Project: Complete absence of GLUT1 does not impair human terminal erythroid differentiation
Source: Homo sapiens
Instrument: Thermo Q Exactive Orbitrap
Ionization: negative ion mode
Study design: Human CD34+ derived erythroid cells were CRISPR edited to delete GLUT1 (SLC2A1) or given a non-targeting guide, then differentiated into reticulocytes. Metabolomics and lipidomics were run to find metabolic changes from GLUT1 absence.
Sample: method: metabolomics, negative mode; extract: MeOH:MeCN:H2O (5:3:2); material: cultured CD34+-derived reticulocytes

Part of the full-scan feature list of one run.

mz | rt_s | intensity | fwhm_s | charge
840.0452 | 35 | 2.6e4 | 2 | -
488.8767 | 35 | 2.3e4 | 1 | -
408.0112 | 35 | 1.9e4 | 2 | -
612.1471 | 35 | 7.2e4 | 5 | -
445.0527 | 35 | 7.2e4 | 2 | -
250.0927 | 35 | 7.0e4 | 2 | -
274.1042 | 35 | 6.6e4 | 2 | -
196.9497 | 35 | 6.6e4 | 2 | -
521.9826 | 35 | 6.4e4 | 5 | -
387.0100 | 35 | 5.4e4 | 1 | -
387.1173 | 35 | 5.2e4 | 2 | -
412.8693 | 35 | 4.8e4 | 1 | -
523.9986 | 35 | 4.7e4 | 1 | -
272.0538 | 35 | 3.3e4 | 2 | -
460.1796 | 35 | 3.3e4 | 2 | -
322.0442 | 35 | 3.1e4 | 1 | -
597.8846 | 35 | 3.1e4 | 2 | -
386.9259 | 35 | 3.0e4 | 2 | -
199.0003 | 35 | 3.0e4 | 2 | -
378.0974 | 35 | 2.7e4 | 2 | -
723.9164 | 35 | 2.7e4 | 1 | -
258.0380 | 35 | 2.6e4 | 2 | -
174.8597 | 35 | 2.6e4 | 1 | -
403.9983 | 35 | 2.3e4 | 5 | -
489.0708 | 35 | 2.3e4 | 2 | -
143.0700 | 35 | 2.2e4 | 11 | -
303.0945 | 35 | 7.1e4 | 2 | -
70.9444 | 35 | 6.9e4 | 2 | -
266.0045 | 35 | 6.7e4 | 1 | -
168.0419 | 35 | 5.4e4 | 1 | -
258.0616 | 35 | 5.2e4 | 2 | -
450.1186 | 35 | 5.1e4 | 2 | -
124.9899 | 35 | 4.9e4 | 1 | -
180.8584 | 35 | 4.6e4 | 1 | -
388.0650 | 35 | 4.5e4 | 1 | -
137.8904 | 35 | 4.5e4 | 3 | -
175.0350 | 35 | 4.3e4 | 2 | -
193.9782 | 35 | 4.1e4 | 1 | -
190.0711 | 35 | 4.0e4 | 2 | -
305.0447 | 35 | 3.7e4 | 2 | -
318.0763 | 36 | 7.1e4 | 1 | -
252.8921 | 36 | 6.5e4 | 1 | -
192.8885 | 36 | 6.3e4 | 1 | -
72.9415 | 36 | 5.6e4 | 2 | -
87.9710 | 36 | 5.0e4 | 1 | -
379.0822 | 37 | 7.8e4 | 2 | -
147.9948 | 37 | 6.9e4 | 1 | -
406.9243 | 37 | 6.4e4 | 1 | -
258.9128 | 37 | 6.0e4 | 2 | -
420.9401 | 37 | 5.5e4 | 1 | -
120.9264 | 37 | 5.1e4 | 1 | -
274.9050 | 37 | 5.1e4 | 1 | -
172.9402 | 37 | 4.6e4 | 2 | -
557.0326 | 37 | 7.7e4 | 1 | -
93.9717 | 37 | 7.4e4 | 1 | -
136.0063 | 37 | 7.4e4 | 1 | -
430.9687 | 37 | 7.3e4 | 4 | -
258.8922 | 37 | 7.3e4 | 2 | -
436.9140 | 37 | 6.9e4 | 1 | -
447.0371 | 37 | 6.9e4 | 1 | -
200.0545 | 37 | 6.4e4 | 4 | -
200.9537 | 37 | 6.3e4 | 1 | -
331.0945 | 37 | 6.1e4 | 1 | -
518.9727 | 37 | 5.7e4 | 1 | -
298.9312 | 37 | 5.6e4 | 2 | -
405.1422 | 37 | 5.2e4 | 1 | -
260.8898 | 37 | 5.0e4 | 1 | -
129.0040 | 37 | 4.7e4 | 8 | -
529.0403 | 37 | 4.5e4 | 1 | -
460.9586 | 37 | 4.2e4 | 4 | -
565.1590 | 38 | 7.9e4 | 1 | -
527.0433 | 38 | 7.7e4 | 2 | -
154.0609 | 38 | 7.5e4 | 3 | -
364.9396 | 38 | 7.5e4 | 5 | -
378.9555 | 38 | 6.8e4 | 4 | -
255.2330 | 38 | 6.7e4 | 2 | -
541.0588 | 38 | 6.7e4 | 2 | -
115.0386 | 38 | 5.8e4 | 2 | -
364.9780 | 38 | 5.0e4 | 4 | -
254.9440 | 38 | 4.8e4 | 6 | -
190.0168 | 38 | 4.7e4 | 1 | -
444.9847 | 38 | 4.5e4 | 4 | -
134.0458 | 38 | 4.5e4 | 8 | -
171.0189 | 38 | 4.3e4 | 3 | -
298.9495 | 38 | 3.2e4 | 2 | -
364.1182 | 38 | 6.1e4 | 1 | -
485.0589 | 38 | 5.9e4 | 3 | -
238.9934 | 38 | 5.9e4 | 8 | -
414.0433 | 38 | 5.7e4 | 1 | -
529.0012 | 38 | 3.9e4 | 1 | -
471.0432 | 38 | 3.7e4 | 3 | -
581.0776 | 38 | 3.1e4 | 2 | -
72.9914 | 38 | 2.7e4 | 1 | -
284.9340 | 38 | 2.3e4 | 4 | -
446.9817 | 38 | 2.0e4 | 1 | -
224.0148 | 38 | 1.7e4 | 3 | -
258.0563 | 38 | 3.4e4 | 2 | -
182.0424 | 38 | 2.7e4 | 2 | -
220.0820 | 39 | 5.3e4 | 2 | -
222.0977 | 39 | 2.3e4 | 2 | -
200.9330 | 39 | 2.0e4 | 3 | -
542.9618 | 39 | 1.9e4 | 3 | -
448.9396 | 39 | 1.6e4 | 4 | -
247.0433 | 39 | 1.2e4 | 2 | -
195.0865 | 40 | 5.8e4 | 2 | -
198.0739 | 40 | 2.2e4 | 2 | -
87.0436 | 40 | 2.1e4 | 2 | -
624.9645 | 40 | 1.0e4 | 2 | -
268.9212 | 40 | 3.5e4 | 8 | -
115.9192 | 40 | 1.8e4 | 3 | -
270.9185 | 40 | 1.5e4 | 3 | -
212.0896 | 40 | 1.2e4 | 4 | -
307.0644 | 40 | 1.1e4 | 2 | -
626.9226 | 40 | 1.1e4 | 4 | -
320.9345 | 40 | 7.1e4 | 5 | -
350.9242 | 40 | 5.6e4 | 5 | -
306.0263 | 40 | 5.5e4 | 6 | -
416.9534 | 40 | 4.0e4 | 6 | -
306.9189 | 40 | 3.4e4 | 8 | -
336.9086 | 40 | 3.4e4 | 7 | -
336.9472 | 40 | 3.3e4 | 6 | -
432.9272 | 40 | 3.2e4 | 5 | -
528.9458 | 40 | 3.1e4 | 5 | -
514.9301 | 40 | 3.0e4 | 5 | -
240.9284 | 40 | 2.8e4 | 8 | -
322.9314 | 40 | 2.3e4 | 7 | -
418.9116 | 40 | 2.3e4 | 5 | -
596.9333 | 40 | 2.2e4 | 4 | -
610.9488 | 40 | 2.2e4 | 4 | -
352.9213 | 40 | 1.9e4 | 6 | -
486.8991 | 40 | 1.8e4 | 6 | -
434.9239 | 40 | 1.7e4 | 5 | -
404.8958 | 40 | 1.5e4 | 7 | -
530.9041 | 40 | 1.5e4 | 5 | -
544.9197 | 40 | 1.4e4 | 5 | -
598.8914 | 40 | 1.4e4 | 4 | -
566.9440 | 40 | 1.4e4 | 3 | -
338.9054 | 40 | 1.3e4 | 7 | -
462.9167 | 40 | 1.3e4 | 4 | -
612.9070 | 40 | 1.3e4 | 4 | -
694.9107 | 40 | 1.3e4 | 3 | -
470.9247 | 40 | 1.3e4 | 4 | -
82.0020 | 40 | 1.1e4 | 6 | -
516.8884 | 40 | 1.1e4 | 5 | -
470.0327 | 40 | 1.1e4 | 4 | -
502.9119 | 40 | 1.1e4 | 4 | -
366.8980 | 40 | 1.1e4 | 5 | -
584.9152 | 40 | 1.1e4 | 3 | -
584.8757 | 40 | 1.0e4 | 4 | -
502.8729 | 40 | 1.0e4 | 6 | -
500.9147 | 41 | 2.1e4 | 5 | -
582.9184 | 41 | 2.1e4 | 4 | -
484.9409 | 41 | 1.7e4 | 5 | -
472.8832 | 41 | 1.2e4 | 7 | -
538.0196 | 41 | 1.1e4 | 3 | -
650.9056 | 41 | 9.7e3 | 3 | -
224.9778 | 42 | 6.2e4 | 8 | -
322.9551 | 42 | 2.3e4 | 5 | -
678.9362 | 42 | 1.5e4 | 4 | -
542.8915 | 42 | 9.6e3 | 4 | -
347.9406 | 42 | 7.2e3 | 5 | -
478.9747 | 42 | 7.0e3 | 3 | -
524.9589 | 42 | 7.9e4 | 4 | -
412.9665 | 42 | 7.4e4 | 5 | -
551.0320 | 42 | 4.0e4 | 5 | -
390.9427 | 42 | 3.4e4 | 6 | -
622.9362 | 42 | 3.1e4 | 4 | -
702.9813 | 42 | 3.1e4 | 3 | -
376.9271 | 42 | 2.9e4 | 6 | -
674.9509 | 42 | 2.7e4 | 4 | -
704.9401 | 42 | 2.4e4 | 4 | -
687.0071 | 42 | 2.2e4 | 3 | -
444.9142 | 42 | 2.2e4 | 6 | -
649.0090 | 42 | 2.2e4 | 4 | -
594.9048 | 42 | 2.1e4 | 5 | -
512.9015 | 42 | 2.1e4 | 6 | -
716.9967 | 42 | 2.1e4 | 4 | -
562.9569 | 42 | 2.0e4 | 4 | -
701.0229 | 42 | 1.8e4 | 4 | -
676.9085 | 42 | 1.8e4 | 5 | -
580.8890 | 42 | 1.7e4 | 6 | -
646.9193 | 42 | 1.5e4 | 5 | -
662.8934 | 42 | 1.5e4 | 4 | -
644.9613 | 42 | 1.5e4 | 2 | -
633.0351 | 42 | 1.5e4 | 5 | -
638.9101 | 42 | 1.3e4 | 4 | -
568.9022 | 42 | 1.3e4 | 4 | -
666.8798 | 42 | 1.2e4 | 4 | -
800.9573 | 42 | 1.1e4 | 4 | -
554.8862 | 42 | 1.1e4 | 5 | -
784.9838 | 42 | 1.0e4 | 3 | -
744.8953 | 42 | 9.8e3 | 3 | -
636.8896 | 42 | 9.5e3 | 4 | -
630.9450 | 42 | 8.3e3 | 3 | -
570.8605 | 42 | 7.7e3 | 6 | -
666.9421 | 42 | 7.1e3 | 2 | -
442.9560 | 43 | 7.9e4 | 5 | 1
508.9848 | 43 | 7.5e4 | 4 | -
485.0030 | 43 | 6.5e4 | 5 | 1
428.9402 | 43 | 6.4e4 | 6 | -
620.9779 | 43 | 6.2e4 | 4 | 1
494.9693 | 43 | 6.1e4 | 4 | 1
510.9430 | 43 | 5.8e4 | 5 | -
606.9624 | 43 | 5.7e4 | 4 | 1
605.0041 | 43 | 5.7e4 | 3 | -
634.9936 | 43 | 5.4e4 | 4 | 1
567.0060 | 43 | 5.1e4 | 4 | -
554.9483 | 43 | 4.9e4 | 4 | -
496.9277 | 43 | 4.8e4 | 5 | -
592.9466 | 43 | 4.8e4 | 4 | -
540.9327 | 43 | 4.7e4 | 4 | -
688.9660 | 43 | 4.7e4 | 3 | -
398.9507 | 43 | 4.6e4 | 7 | -
480.9538 | 43 | 4.4e4 | 5 | -
590.9883 | 43 | 4.3e4 | 3 | -
568.9640 | 43 | 4.2e4 | 4 | -
472.9454 | 43 | 4.2e4 | 5 | -
414.9248 | 43 | 4.0e4 | 6 | -
404.9581 | 43 | 3.9e4 | 6 | -
578.9307 | 43 | 3.8e4 | 4 | -
619.0197 | 43 | 3.6e4 | 4 | -
636.9518 | 43 | 3.5e4 | 4 | -
486.9611 | 43 | 3.5e4 | 6 | -
526.9172 | 43 | 3.4e4 | 5 | -
458.9300 | 43 | 3.2e4 | 5 | -
576.9724 | 43 | 3.1e4 | 4 | -
330.9998 | 43 | 3.1e4 | 6 | -
608.9205 | 43 | 3.0e4 | 4 | -
650.9677 | 43 | 2.9e4 | 4 | -
718.9555 | 43 | 2.7e4 | 3 | -
672.9924 | 43 | 2.7e4 | 3 | -
660.9355 | 43 | 2.4e4 | 4 | -
500.9769 | 43 | 2.3e4 | 4 | -
690.9242 | 43 | 2.3e4 | 4 | -
564.9152 | 43 | 2.3e4 | 5 | -
466.9380 | 43 | 2.3e4 | 6 | -
582.9794 | 43 | 2.1e4 | 5 | -
786.9431 | 43 | 1.7e4 | 2 | -
664.9212 | 43 | 1.6e4 | 4 | -
336.9708 | 43 | 1.4e4 | 7 | -
570.9227 | 43 | 1.4e4 | 3 | -
413.0030 | 43 | 1.4e4 | 5 | -
548.9412 | 43 | 1.4e4 | 5 | -
658.9773 | 43 | 1.3e4 | 3 | -
734.9307 | 43 | 1.3e4 | 3 | -
756.9545 | 43 | 1.3e4 | 4 | -
770.9694 | 43 | 1.3e4 | 3 | -
732.9711 | 43 | 1.3e4 | 4 | -
748.9452 | 43 | 1.3e4 | 2 | -
632.9031 | 43 | 1.2e4 | 5 | -
758.9117 | 43 | 1.2e4 | 3 | -
664.9829 | 43 | 1.2e4 | 4 | -
652.9263 | 43 | 1.2e4 | 4 | -
742.9393 | 43 | 1.2e4 | 3 | -
720.9143 | 43 | 1.2e4 | 3 | -
630.9229 | 43 | 1.1e4 | 2 | -
648.8771 | 43 | 1.1e4 | 5 | -
772.9279 | 43 | 1.1e4 | 4 | -
584.9384 | 43 | 1.1e4 | 4 | -
680.8950 | 43 | 1.1e4 | 4 | -
308.9791 | 43 | 1.1e4 | 6 | -
578.9093 | 43 | 1.1e4 | 3 | -
480.9330 | 43 | 1.0e4 | 5 | -
692.8822 | 43 | 1.0e4 | 4 | -
494.9489 | 43 | 9.3e3 | 4 | -
644.9376 | 43 | 9.1e3 | 3 | -
464.9585 | 43 | 8.4e3 | 3 | -
632.8809 | 43 | 8.1e3 | 3 | -
698.9099 | 43 | 8.0e3 | 2 | -
528.8756 | 43 | 7.9e3 | 5 | -
526.9566 | 43 | 7.7e3 | 3 | -
532.9461 | 43 | 7.4e3 | 3 | -
576.9512 | 43 | 7.3e3 | 3 | -
546.9622 | 43 | 7.1e3 | 2 | -
263.9793 | 43 | 2.5e4 | 7 | -
418.9737 | 43 | 2.5e4 | 6 | -
382.9561 | 43 | 1.4e4 | 7 | -
398.9870 | 43 | 1.4e4 | 7 | -
307.9845 | 43 | 1.3e4 | 5 | -
414.9609 | 43 | 1.2e4 | 6 | -
562.9357 | 43 | 1.2e4 | 5 | -
548.9202 | 43 | 1.2e4 | 4 | -
706.8987 | 43 | 1.1e4 | 3 | -
610.8791 | 43 | 1.0e4 | 4 | -
624.8942 | 43 | 9.5e3 | 4 | -
556.9075 | 43 | 9.5e3 | 5 | -
410.9873 | 43 | 9.0e3 | 3 | -
534.9255 | 43 | 8.3e3 | 5 | -
348.9335 | 43 | 8.1e3 | 6 | -
450.9433 | 43 | 7.9e3 | 5 | -
430.9359 | 43 | 7.3e3 | 5 | -
596.8631 | 43 | 7.3e3 | 6 | -
556.8444 | 43 | 5.9e3 | 5 | -
396.9714 | 43 | 1.1e4 | 6 | -
67.9863 | 43 | 8.5e3 | 6 | -
316.9840 | 44 | 3.4e4 | 7 | -
308.9395 | 44 | 1.9e4 | 6 | -
280.9481 | 44 | 8.6e3 | 6 | -
488.8578 | 44 | 7.4e3 | 6 | -
210.9619 | 44 | 5.6e4 | 8 | -
166.9926 | 44 | 3.4e4 | 11 | -
254.9053 | 44 | 2.8e4 | 10 | -
482.9120 | 44 | 2.7e4 | 7 | -
332.9582 | 44 | 1.9e4 | 6 | -
294.9238 | 44 | 1.9e4 | 7 | -
130.9563 | 44 | 1.6e4 | 12 | -
430.8986 | 44 | 1.6e4 | 6 | -
498.8859 | 44 | 1.5e4 | 6 | -
550.8994 | 44 | 1.5e4 | 6 | -
468.8963 | 44 | 1.3e4 | 5 | -
566.8731 | 44 | 1.3e4 | 5 | -
384.9716 | 44 | 1.1e4 | 7 | -
540.8711 | 44 | 8.2e3 | 5 | -
482.8911 | 44 | 7.8e3 | 6 | -
330.9427 | 44 | 7.5e3 | 12 | -
225.1103 | 44 | 7.3e3 | 5 | -
634.8615 | 44 | 7.2e3 | 4 | -
482.9483 | 44 | 6.6e3 | 3 | -
688.8106 | 44 | 6.5e3 | 4 | -
536.8837 | 44 | 6.5e3 | 4 | -
514.8591 | 44 | 6.4e3 | 4 | -
266.9322 | 44 | 6.2e3 | 4 | -
296.8899 | 44 | 5.4e3 | 3 | -
552.8578 | 44 | 4.5e3 | 3 | -
332.9218 | 45 | 5.8e4 | 5 | -
196.9461 | 45 | 5.3e4 | 7 | -
234.9808 | 45 | 4.2e4 | 9 | -
302.9686 | 45 | 3.8e4 | 10 | -
362.9114 | 45 | 2.6e4 | 7 | -
384.9352 | 45 | 2.2e4 | 7 | -
368.9403 | 45 | 2.2e4 | 8 | -
322.8928 | 45 | 2.1e4 | 8 | -
348.8958 | 45 | 1.9e4 | 6 | -
308.9156 | 45 | 1.7e4 | 11 | -
256.9026 | 45 | 1.2e4 | 8 | -
400.9453 | 45 | 1.1e4 | 5 | -
186.9172 | 45 | 1.1e4 | 6 | -
534.9045 | 45 | 1.1e4 | 5 | -
398.9303 | 45 | 1.1e4 | 6 | -
314.9686 | 45 | 1.1e4 | 7 | -
324.8897 | 45 | 1.0e4 | 10 | -
334.9168 | 45 | 1.0e4 | 10 | -
452.9226 | 45 | 1.0e4 | 4 | -
466.9173 | 45 | 9.7e3 | 7 | -
484.8705 | 45 | 9.7e3 | 5 | -
213.0850 | 45 | 9.0e3 | 7 | -
246.9808 | 45 | 7.6e3 | 5 | -
390.9176 | 45 | 7.3e3 | 3 | -
390.8802 | 45 | 7.3e3 | 6 | -
564.8937 | 45 | 7.1e3 | 4 | -
338.8669 | 45 | 6.8e3 | 5 | -
602.8926 | 45 | 6.8e3 | 4 | -
392.8766 | 45 | 5.9e3 | 7 | -
566.8521 | 45 | 5.7e3 | 4 | -
452.9587 | 45 | 5.1e3 | 4 | -
400.9090 | 45 | 2.2e4 | 5 | -
280.9082 | 45 | 1.7e4 | 7 | -
468.8756 | 45 | 1.2e4 | 8 | -
550.8784 | 45 | 1.1e4 | 5 | -
370.9559 | 45 | 1.1e4 | 7 | -
604.8505 | 45 | 1.1e4 | 5 | -
416.8831 | 45 | 1.1e4 | 5 | -
436.9278 | 45 | 8.7e3 | 8 | -
402.9040 | 45 | 8.5e3 | 8 | -
416.9197 | 45 | 8.4e3 | 4 | -
224.9519 | 45 | 7.3e3 | 9 | -
322.9136 | 45 | 5.8e3 | 6 | -
490.8997 | 45 | 5.6e3 | 5 | -
160.9143 | 45 | 5.4e3 | 5 | -
294.9364 | 45 | 5.1e3 | 6 | -
244.8766 | 45 | 4.3e3 | 3 | -
648.7943 | 45 | 4.1e3 | 4 | -
346.0557 | 45 | 3.8e3 | 13 | -
220.9650 | 46 | 5.6e4 | 10 | -
288.9530 | 46 | 3.7e4 | 8 | -
354.9248 | 46 | 2.8e4 | 9 | -
278.9239 | 46 | 1.5e4 | 8 | -
536.8627 | 46 | 1.4e4 | 6 | -
452.9018 | 46 | 1.4e4 | 7 | -
520.8890 | 46 | 1.3e4 | 7 | -
506.8732 | 46 | 1.2e4 | 6 | -
292.9397 | 46 | 1.2e4 | 10 | -
386.9300 | 46 | 1.1e4 | 9 | -
590.8351 | 46 | 1.1e4 | 3 | -
588.8765 | 46 | 9.7e3 | 5 | -
454.9174 | 46 | 8.2e3 | 6 | -
672.8383 | 46 | 7.8e3 | 4 | -
470.8908 | 46 | 7.8e3 | 6 | -
538.8208 | 46 | 7.7e3 | 7 | -
512.8183 | 46 | 7.6e3 | 6 | -
376.9019 | 46 | 7.4e3 | 5 | -
594.8219 | 46 | 7.1e3 | 4 | -
510.8601 | 46 | 6.8e3 | 6 | -
388.8884 | 46 | 6.5e3 | 9 | -
580.8066 | 46 | 6.4e3 | 4 | -
606.8088 | 46 | 6.4e3 | 4 | -
582.8476 | 46 | 6.0e3 | 4 | -
456.8755 | 46 | 5.8e3 | 5 | -
674.7969 | 46 | 5.7e3 | 3 | -
496.8444 | 46 | 5.7e3 | 8 | -
